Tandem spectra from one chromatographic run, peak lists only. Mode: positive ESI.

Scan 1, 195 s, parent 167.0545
strong (>30%): 151.023 133.012
medium (5-30%): 152.022 114.999 167.054 84.957 73.044 149.041 105.042 134.015 75.022 153.022

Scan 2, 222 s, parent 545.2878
strong (>30%): 545.286 337.105 542.278
medium (5-30%): 542.782 89.055 543.276 233.080 338.100 437.239 133.082 285.068 305.157 349.177 505.279 520.258 217.096

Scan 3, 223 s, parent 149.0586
strong (>30%): 105.032
medium (5-30%): 95.046 77.035 149.058 106.036

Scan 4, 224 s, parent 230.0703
strong (>30%): 105.031 149.059 215.024
medium (5-30%): 197.012 179.000 150.063 106.034 160.990 95.047
weak (<5%): 175.037

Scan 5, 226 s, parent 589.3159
strong (>30%): 589.313 586.304
medium (5-30%): 586.806 587.307 89.057 133.084
weak (<5%): 393.210 437.238 305.162 349.186 481.259 217.102 587.788 565.296 261.134 564.289 371.169 525.269

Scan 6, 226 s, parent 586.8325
strong (>30%): 133.085 393.214 89.056 437.237 261.129 305.158 217.104
medium (5-30%): 173.078 177.115 111.043 155.069 243.120 481.270 349.187 87.042 558.015 287.154 438.250 134.094

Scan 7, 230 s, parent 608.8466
strong (>30%): 133.085 89.057 177.109
medium (5-30%): 155.070 239.150 87.041 221.142 153.055 349.180 137.059 195.124

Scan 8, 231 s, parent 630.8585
strong (>30%): 133.084 481.264 89.055 177.112 393.210 349.185 437.235 217.107
medium (5-30%): 261.130 305.159 131.067 155.072 375.204 394.213 503.246

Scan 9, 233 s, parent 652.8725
strong (>30%): 133.084 177.111 89.056 481.262 437.236 261.131 349.183 393.212
medium (5-30%): 305.153 243.118 219.126 630.829 173.081 199.095 569.310 217.103

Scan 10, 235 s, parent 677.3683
strong (>30%): 677.361 674.354
medium (5-30%): 133.085 675.359 674.856 393.210
weak (<5%): 481.256 89.056 675.865 261.132 525.290 305.158 437.229 652.348 217.106 349.185 239.152

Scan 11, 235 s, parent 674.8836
strong (>30%): 133.085 89.055 177.111 437.242 481.267 393.212 261.130
medium (5-30%): 525.287 305.157 155.068 349.188 239.147 131.067 287.148 331.175 122.068 87.040 166.085 283.177

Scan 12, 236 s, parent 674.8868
strong (>30%): 133.085 89.057 437.236 177.110 481.259 393.216
medium (5-30%): 87.044 155.071 175.094 305.157 349.190 199.099 261.129 375.198 243.118 111.042 331.180

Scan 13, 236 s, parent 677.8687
strong (>30%): 677.867 133.084 674.352 674.854
medium (5-30%): 177.111 89.058 525.285 675.352 481.259 482.274 87.041 526.296

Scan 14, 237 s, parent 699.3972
strong (>30%): 696.367 696.870 133.085
medium (5-30%): 697.372 89.057 697.866 481.254 349.182 437.234 177.112 393.210 217.105 525.285 305.157 526.298 523.280

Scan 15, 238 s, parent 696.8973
strong (>30%): 133.085 177.111 89.057 481.268
medium (5-30%): 393.207 437.238 87.045 305.162 375.202 327.202 283.179 155.070

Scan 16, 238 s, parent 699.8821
strong (>30%): 699.878 696.364
medium (5-30%): 696.874 133.086 644.012 697.374 525.298 177.112 305.158 349.183 697.863 89.055 144.073 437.239

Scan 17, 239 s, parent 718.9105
strong (>30%): 133.083 89.057 393.208 349.186 481.263
medium (5-30%): 525.295 305.159 569.304 463.259 177.110 155.070 350.189 131.069

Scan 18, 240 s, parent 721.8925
strong (>30%): 721.891 133.085
medium (5-30%): 718.383 718.880 719.385 393.213 349.182 305.155 622.026 437.230 481.264

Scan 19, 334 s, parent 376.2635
strong (>30%): 376.262 302.187
medium (5-30%): 292.206 209.129 218.128 275.174 293.177 126.055 313.204 293.212

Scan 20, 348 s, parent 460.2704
strong (>30%): 119.083 135.079
medium (5-30%): 120.087 107.083 147.062 129.051 281.139
weak (<5%): 136.082 111.041

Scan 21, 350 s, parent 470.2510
strong (>30%): 285.244
medium (5-30%): 286.246 155.011 211.207 298.241 365.226 98.981 173.021
weak (<5%): 137.130

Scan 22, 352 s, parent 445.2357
strong (>30%): 405.204 285.242
medium (5-30%): 308.946 421.168 439.176 406.206 387.195 286.246 364.969 325.238 120.964 195.005 326.955 228.976 154.943 210.968 246.988
weak (<5%): 190.961 136.931 440.185

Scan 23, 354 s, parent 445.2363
strong (>30%): 405.202 285.244
medium (5-30%): 195.004 439.182 387.191 308.948 421.172 406.207 364.973 325.235 228.980 154.940 172.951
weak (<5%): 120.966 286.244 422.172 246.984 326.956 290.937 190.966 136.930

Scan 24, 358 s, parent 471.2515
strong (>30%): 311.260
medium (5-30%): 447.181 431.217 164.010 120.964 312.262 448.183 465.189
weak (<5%): 135.116 308.943 195.003 97.097

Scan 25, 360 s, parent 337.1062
strong (>30%): 337.106 103.073
medium (5-30%): 175.133 87.041 331.217 101.093 176.134

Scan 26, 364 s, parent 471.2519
strong (>30%): 447.183 431.219 311.259
medium (5-30%): 448.187 432.224 228.979 465.194 429.173 308.943 364.971 413.208 195.002 391.156 312.261 351.253 154.941 210.969 120.964 329.200 192.959
weak (<5%): 246.988 466.200 311.192 449.187 190.961 172.952

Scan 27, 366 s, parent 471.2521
strong (>30%): 431.218 447.184 311.260
medium (5-30%): 448.187 195.002 432.223 429.172 465.195 413.206 228.980 308.943 311.191 312.265 351.248 210.968 449.180 391.156 172.954 154.941 270.930 136.929 190.963
weak (<5%): 120.964 326.958 364.977 145.998

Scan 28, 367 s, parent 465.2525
strong (>30%): 419.216 447.183 299.259 420.223
medium (5-30%): 311.259 195.003 401.207 308.946 435.181 448.186 453.195 300.266 429.177 228.977 462.253 190.962 136.929 140.065 382.982 402.212 312.261 172.953 339.247 329.197 340.260 364.970 154.936 417.173

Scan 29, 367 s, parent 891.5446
strong (>30%): 452.278 440.278 311.260 299.260
medium (5-30%): 453.281 422.268 434.268 312.262 441.279 300.264 216.063 391.225
weak (<5%): 379.226 435.267 280.270

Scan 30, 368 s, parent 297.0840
strong (>30%): 283.031 267.001 225.044 265.023
medium (5-30%): 73.043 281.055 267.999 284.031 285.026 248.990 226.042 266.021 268.995 207.033 223.031 229.002

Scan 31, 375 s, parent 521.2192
strong (>30%): 447.183
medium (5-30%): 448.186 429.175 228.980 172.954 465.190 329.077 246.988 114.090 329.203 311.252 154.938 313.274 466.189 429.665 311.195 521.218
weak (<5%): 192.961 391.161

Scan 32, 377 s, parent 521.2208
strong (>30%): 447.183
medium (5-30%): 228.977 429.168 448.183 465.195 329.200 154.940 521.218 192.957 429.673 329.078 207.996 466.198 430.173 246.991 449.183 311.258
weak (<5%): 313.276 338.077 114.087 312.181

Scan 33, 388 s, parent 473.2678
strong (>30%): 433.234 313.275 467.209 449.198
medium (5-30%): 308.945 434.237 314.279 364.971 415.225 195.004 228.979 326.956 154.939 120.965 468.214 136.930 270.932 290.935 353.265 450.206 210.969
weak (<5%): 393.173 382.983 431.188 172.954

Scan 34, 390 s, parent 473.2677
strong (>30%): 433.234 313.275 449.198
medium (5-30%): 467.208 308.944 415.224 364.973 228.979 434.238 314.278 195.003 290.935 450.206 468.214 431.188 154.939 326.957 190.960 270.931
weak (<5%): 252.918 172.951 411.182 120.964 382.982 136.929 353.267

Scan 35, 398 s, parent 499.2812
strong (>30%): 459.250 475.212
medium (5-30%): 339.292 313.275 195.004 441.238 460.254 325.276 476.218 120.965 340.293
weak (<5%): 379.282 314.273

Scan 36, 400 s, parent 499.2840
strong (>30%): 313.275 459.250 339.292
medium (5-30%): 475.214 460.252 325.273 441.240 120.962 476.222 314.280 228.981 155.009 195.005 379.284 364.969 210.966 340.295
weak (<5%): 336.090 257.253

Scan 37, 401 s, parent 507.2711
strong (>30%): 507.272 313.276 195.003 176.992
medium (5-30%): 415.225 314.277 269.042 489.256 433.239 416.220
weak (<5%): 353.269 308.945 315.286 239.234

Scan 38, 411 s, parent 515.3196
strong (>30%): 515.321
medium (5-30%): 313.274 340.291 314.276 210.053 239.236

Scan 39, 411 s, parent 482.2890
strong (>30%): 313.275
medium (5-30%): 314.276 155.009 72.042
weak (<5%): 173.021

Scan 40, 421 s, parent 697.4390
strong (>30%): 144.064 322.239 370.259 585.450
medium (5-30%): 126.052 352.250 96.042 311.232 323.240 586.453 371.263 145.068 216.200 127.057 353.262

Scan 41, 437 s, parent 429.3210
strong (>30%): 429.320
medium (5-30%): 303.186
weak (<5%): 285.176

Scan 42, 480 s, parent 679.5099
strong (>30%): 353.268 349.236
medium (5-30%): 350.240 354.274 677.487 351.241

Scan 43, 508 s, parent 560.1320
strong (>30%): 560.134
medium (5-30%): 358.075 301.063 357.074 302.058 224.062 225.060 359.057

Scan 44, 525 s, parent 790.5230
strong (>30%): 364.285 311.258 365.292
medium (5-30%): 312.262 772.502 382.301 754.497 366.294 462.259 383.296 336.297
weak (<5%): 446.270 464.277 500.291 313.268

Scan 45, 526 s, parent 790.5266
strong (>30%): 364.287 311.259
medium (5-30%): 365.289 382.297 312.257 772.516 790.525 754.498 773.513
weak (<5%): 755.504 336.288 346.278

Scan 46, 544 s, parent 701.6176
strong (>30%): 384.328 401.354 665.598
medium (5-30%): 385.331 666.602 402.357 355.301 386.338
weak (<5%): 667.601

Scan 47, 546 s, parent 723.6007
strong (>30%): 723.600
medium (5-30%): 579.533

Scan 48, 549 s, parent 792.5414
strong (>30%): 366.301 311.259 313.275 364.286
medium (5-30%): 367.305 774.529 312.264 314.280 775.532 384.306 382.296 365.291 756.521 446.267 431.221 757.517
weak (<5%): 448.281 776.528 792.542

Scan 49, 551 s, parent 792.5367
strong (>30%): 366.302 364.286 311.258
medium (5-30%): 313.275 367.304 774.528 384.309 312.262 365.287 775.531 756.522 314.277 382.295

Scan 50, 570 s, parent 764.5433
strong (>30%): 354.302 313.275 336.292
medium (5-30%): 355.307 337.296 764.539 314.280 372.304 308.296 98.058

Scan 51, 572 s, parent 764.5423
strong (>30%): 354.301 313.273 336.293
medium (5-30%): 355.305 372.313 98.057 764.537 337.293 314.280
weak (<5%): 373.317

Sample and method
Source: Leptospira
MS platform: maXis
Sample: medium: medium with vitamin B12; method: C18 LC-MS/MS positive mode, maXis; strain: V10
Project: Leptospira-media-test
Repository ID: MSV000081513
